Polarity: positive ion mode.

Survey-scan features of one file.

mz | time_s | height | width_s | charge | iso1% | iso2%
159.966 | 377 | 1.9e1 | 9 | - | - | -
179.146 | 378 | 3.5e1 | 7 | - | - | -
714.296 | 378 | 1.1e1 | 4 | - | - | -
154.988 | 379 | 1.2e1 | 5 | - | - | -
442.267 | 381 | 1.6e1 | 3 | - | - | -
158.007 | 382 | 2.1e1 | 5 | - | - | -
112.515 | 382 | 4.1e0 | 4 | - | - | -
102.014 | 383 | 1.0e1 | 5 | - | - | -
832.157 | 383 | 3.4e1 | 4 | - | - | -
807.203 | 383 | 2.9e1 | 3 | - | - | -
418.080 | 383 | 1.8e1 | 5 | - | - | -
417.586 | 383 | 9.5e0 | 3 | - | - | -
131.970 | 383 | 8.1e0 | 4 | - | - | -
141.960 | 384 | 4.1e1 | 3 | - | - | -
177.056 | 384 | 3.8e1 | 3 | - | - | -
879.171 | 384 | 1.5e1 | 4 | - | - | -
780.222 | 384 | 1.2e1 | 5 | - | - | -
417.093 | 384 | 2.8e1 | 3 | - | - | -
547.283 | 384 | 1.9e1 | 3 | - | - | -
418.092 | 385 | 2.0e1 | 4 | - | - | -
419.102 | 388 | 4.1e1 | 4 | - | - | -
166.093 | 388 | 1.5e1 | 3 | - | - | -
112.018 | 389 | 3.3e1 | 17 | - | - | -
199.983 | 389 | 8.1e0 | 5 | - | - | -
100.009 | 389 | 6.1e0 | 7 | - | - | -
154.991 | 389 | 1.9e1 | 5 | - | - | -
405.125 | 389 | 1.3e1 | 5 | - | - | -
171.993 | 390 | 2.0e1 | 7 | - | - | -
100.508 | 391 | 1.6e1 | 8 | - | - | -
111.984 | 391 | 2.5e1 | 17 | - | - | -
111.518 | 391 | 1.3e1 | 2 | - | - | -
141.001 | 392 | 7.1e0 | 4 | - | - | -
101.071 | 392 | 3.2e0 | 6 | - | - | -
115.966 | 393 | 1.8e1 | 8 | - | - | -
139.983 | 393 | 1.2e1 | 5 | - | - | -
129.954 | 393 | 6.1e0 | 3 | - | - | -
241.885 | 394 | 1.3e1 | 5 | - | - | -
208.948 | 394 | 6.2e0 | 3 | - | - | -
158.001 | 395 | 1.8e1 | 6 | - | - | -
139.991 | 396 | 1.6e1 | 4 | - | - | -
236.935 | 396 | 9.1e0 | 8 | - | - | -
110.523 | 396 | 7.1e0 | 9 | - | - | -
159.967 | 396 | 1.6e1 | 5 | - | - | -
141.956 | 397 | 3.7e1 | 4 | - | - | -
158.007 | 397 | 2.0e1 | 4 | - | - | -
115.966 | 398 | 1.8e1 | 8 | - | - | -
129.052 | 398 | 3.0e0 | 4 | - | - | -
102.012 | 399 | 1.2e1 | 11 | - | - | -
143.971 | 399 | 1.0e1 | 4 | - | - | -
549.296 | 399 | 1.0e1 | 3 | - | - | -
111.520 | 400 | 1.2e1 | 7 | - | - | -
865.226 | 400 | 5.1e0 | 3 | - | - | -
126.956 | 400 | 5.1e0 | 4 | - | - | -
159.971 | 401 | 2.0e1 | 5 | - | - | -
504.188 | 401 | 2.0e0 | 5 | - | - | -
110.970 | 402 | 3.0e0 | 5 | - | - | -
143.960 | 402 | 1.4e1 | 8 | - | - | -
236.939 | 402 | 8.1e0 | 4 | - | - | -
153.128 | 403 | 4.1e0 | 4 | - | - | -
167.994 | 403 | 3.0e0 | 5 | - | - | -
422.816 | 403 | 2.0e0 | 3 | - | - | -
149.957 | 403 | 9.1e0 | 4 | - | - | -
909.346 | 403 | 2.0e0 | 6 | - | - | -
112.016 | 404 | 4.1e1 | 18 | - | - | -
130.012 | 404 | 1.0e1 | 3 | - | - | -
156.964 | 404 | 1.0e1 | 7 | - | - | -
143.029 | 404 | 4.1e0 | 5 | - | - | -
955.366 | 404 | 3.0e0 | 4 | - | - | -
901.090 | 404 | 2.0e0 | 4 | - | - | -
112.959 | 404 | 1.3e1 | 4 | - | - | -
376.805 | 404 | 2.0e0 | 6 | - | - | -
821.245 | 405 | 9.1e0 | 4 | - | - | -
100.011 | 405 | 8.8e0 | 5 | - | - | -
147.969 | 406 | 6.1e0 | 6 | - | - | -
187.965 | 406 | 5.1e0 | 5 | - | - | -
116.973 | 406 | 3.0e0 | 3 | - | - | -
102.010 | 406 | 8.1e0 | 4 | - | - | -
112.091 | 407 | 4.1e0 | 3 | - | - | -
115.965 | 407 | 1.6e1 | 10 | - | - | -
100.508 | 408 | 1.9e1 | 15 | - | - | -
113.017 | 408 | 8.1e0 | 12 | - | - | -
101.506 | 408 | 4.5e0 | 6 | - | - | -
160.970 | 408 | 4.1e0 | 3 | - | - | -
864.493 | 408 | 4.1e0 | 4 | - | - | -
142.996 | 408 | 5.0e0 | 6 | - | - | -
126.960 | 409 | 6.1e0 | 5 | - | - | -
102.098 | 409 | 3.0e0 | 3 | - | - | -
159.965 | 409 | 1.6e1 | 7 | - | - | -
142.963 | 409 | 7.3e0 | 3 | - | - | -
149.956 | 410 | 8.1e0 | 4 | - | - | -
185.954 | 410 | 2.0e0 | 3 | - | - | -
169.982 | 411 | 1.7e1 | 7 | - | - | -
110.519 | 412 | 5.1e0 | 6 | - | - | -
117.933 | 412 | 7.1e0 | 4 | - | - | -
182.983 | 413 | 1.2e1 | 5 | - | - | -
303.879 | 413 | 7.1e0 | 4 | - | - | -
188.967 | 414 | 4.1e0 | 5 | - | - | -
618.387 | 414 | 3.0e0 | 3 | - | - | -
1462.138 | 414 | 2.0e0 | 3 | - | - | -
158.005 | 414 | 2.0e1 | 6 | - | - | -
102.033 | 414 | 8.1e0 | 5 | - | - | -
130.006 | 414 | 8.1e0 | 6 | - | - | -
214.900 | 414 | 3.0e0 | 5 | - | - | -
169.976 | 415 | 2.0e1 | 3 | - | - | -
108.962 | 415 | 3.0e0 | 9 | - | - | -
111.982 | 415 | 2.2e1 | 5 | - | - | -
139.992 | 415 | 2.1e1 | 10 | - | - | -
100.013 | 415 | 6.1e0 | 3 | - | - | -
847.265 | 415 | 6.1e0 | 4 | - | - | -
370.832 | 416 | 3.0e0 | 5 | - | - | -
179.995 | 416 | 3.0e0 | 5 | - | - | -
557.202 | 417 | 6.1e0 | 5 | - | - | -
111.984 | 417 | 2.9e1 | 10 | - | - | -
114.972 | 417 | 1.1e1 | 5 | - | - | -
159.968 | 418 | 2.0e1 | 7 | - | - | -
275.892 | 418 | 4.1e0 | 5 | - | - | -
147.969 | 418 | 4.1e0 | 5 | - | - | -
809.228 | 419 | 6.1e0 | 5 | - | - | -
158.003 | 419 | 2.0e1 | 6 | - | - | -
291.204 | 419 | 6.1e0 | 4 | - | - | -
102.040 | 419 | 4.1e0 | 3 | - | - | -
557.167 | 420 | 3.2e1 | 4 | - | - | -
153.017 | 420 | 4.1e0 | 4 | - | - | -
115.967 | 420 | 1.9e1 | 2 | - | - | -
258.890 | 420 | 1.4e1 | 4 | - | - | -
130.013 | 420 | 1.0e1 | 6 | - | - | -
112.516 | 420 | 7.8e0 | 5 | - | - | -
600.311 | 421 | 1.0e1 | 2 | - | - | -
111.522 | 421 | 1.4e1 | 13 | - | - | -
202.952 | 421 | 3.0e0 | 4 | - | - | -
154.992 | 422 | 1.9e1 | 5 | - | - | -
100.012 | 422 | 5.1e0 | 4 | - | - | -
330.082 | 423 | 1.8e1 | 3 | - | - | -
100.511 | 423 | 1.7e1 | 10 | - | - | -
149.942 | 423 | 5.1e0 | 3 | - | - | -
158.008 | 423 | 1.7e1 | 8 | - | - | -
102.014 | 423 | 6.1e0 | 4 | - | - | -
110.019 | 424 | 2.6e1 | 16 | - | - | -
159.967 | 424 | 1.6e1 | 7 | - | - | -
111.517 | 424 | 9.1e0 | 4 | - | - | -
140.993 | 424 | 8.6e0 | 6 | - | - | -
199.991 | 424 | 6.5e0 | 5 | - | - | -
142.990 | 424 | 5.1e0 | 6 | - | - | -
259.884 | 424 | 4.1e0 | 4 | - | - | -
479.106 | 424 | 3.0e0 | 5 | - | - | -
117.936 | 425 | 9.1e0 | 3 | - | - | -
131.964 | 425 | 8.1e0 | 4 | - | - | -
100.507 | 426 | 1.0e1 | 5 | - | - | -
176.970 | 426 | 5.1e0 | 5 | - | - | -
111.987 | 427 | 1.6e1 | 5 | - | - | -
708.371 | 428 | 3.2e1 | 4 | - | - | -
387.154 | 428 | 3.7e1 | 4 | - | - | -
374.291 | 428 | 2.9e1 | 5 | - | - | -
133.104 | 428 | 2.4e1 | 2 | - | - | -
194.578 | 428 | 1.2e1 | 3 | - | - | -
764.282 | 428 | 1.2e1 | 4 | - | - | -
174.066 | 428 | 6.1e0 | 4 | - | - | -
844.210 | 428 | 5.1e0 | 4 | - | - | -
159.116 | 429 | 3.8e1 | 3 | - | - | -
267.076 | 429 | 3.6e1 | 5 | - | - | -
135.117 | 429 | 2.2e1 | 5 | - | - | -
506.353 | 429 | 1.6e1 | 4 | - | - | -
102.033 | 429 | 6.2e0 | 4 | - | - | -
381.147 | 429 | 6.1e0 | 5 | - | - | -
113.019 | 429 | 4.9e0 | 5 | - | - | -
1094.511 | 429 | 2.4e1 | 4 | - | - | -
154.988 | 429 | 2.0e1 | 3 | - | - | -
482.067 | 429 | 1.0e1 | 3 | - | - | -
363.180 | 429 | 1.0e1 | 5 | - | - | -
145.928 | 429 | 8.4e0 | 5 | - | - | -
361.276 | 429 | 8.1e0 | 4 | - | - | -
557.161 | 430 | 2.5e1 | 5 | - | - | -
135.122 | 430 | 1.3e1 | 6 | - | - | -
115.968 | 430 | 1.3e1 | 4 | - | - | -
143.958 | 430 | 9.1e0 | 4 | - | - | -
111.084 | 430 | 5.4e0 | 5 | - | - | -
558.176 | 430 | 6.1e0 | 4 | - | - | -
384.165 | 431 | 2.5e1 | 2 | - | - | -
153.980 | 432 | 5.1e0 | 4 | - | - | -
100.014 | 434 | 8.1e0 | 5 | - | - | -
111.987 | 435 | 1.8e1 | 3 | - | - | -
258.893 | 435 | 1.5e1 | 5 | - | - | -
112.958 | 435 | 1.5e1 | 5 | - | - | -
196.008 | 435 | 3.0e0 | 4 | - | - | -
146.964 | 436 | 2.0e0 | 4 | - | - | -
101.013 | 436 | 4.3e0 | 6 | - | - | -
148.970 | 436 | 4.1e0 | 6 | - | - | -
140.998 | 437 | 1.4e1 | 4 | - | - | -
111.518 | 437 | 1.1e1 | 4 | - | - | -
113.016 | 437 | 8.1e0 | 8 | - | - | -
158.005 | 438 | 2.0e1 | 15 | - | - | -
137.964 | 438 | 5.1e0 | 6 | - | - | -
110.518 | 438 | 4.1e0 | 2 | - | - | -
102.090 | 438 | 3.0e0 | 4 | - | - | -
137.997 | 438 | 2.0e0 | 6 | - | - | -
110.020 | 439 | 2.6e1 | 10 | - | - | -
115.966 | 439 | 2.0e1 | 12 | - | - | -
100.509 | 439 | 1.9e1 | 13 | - | - | -
826.459 | 439 | 2.0e0 | 6 | - | - | -
169.982 | 440 | 2.0e1 | 5 | - | - | -
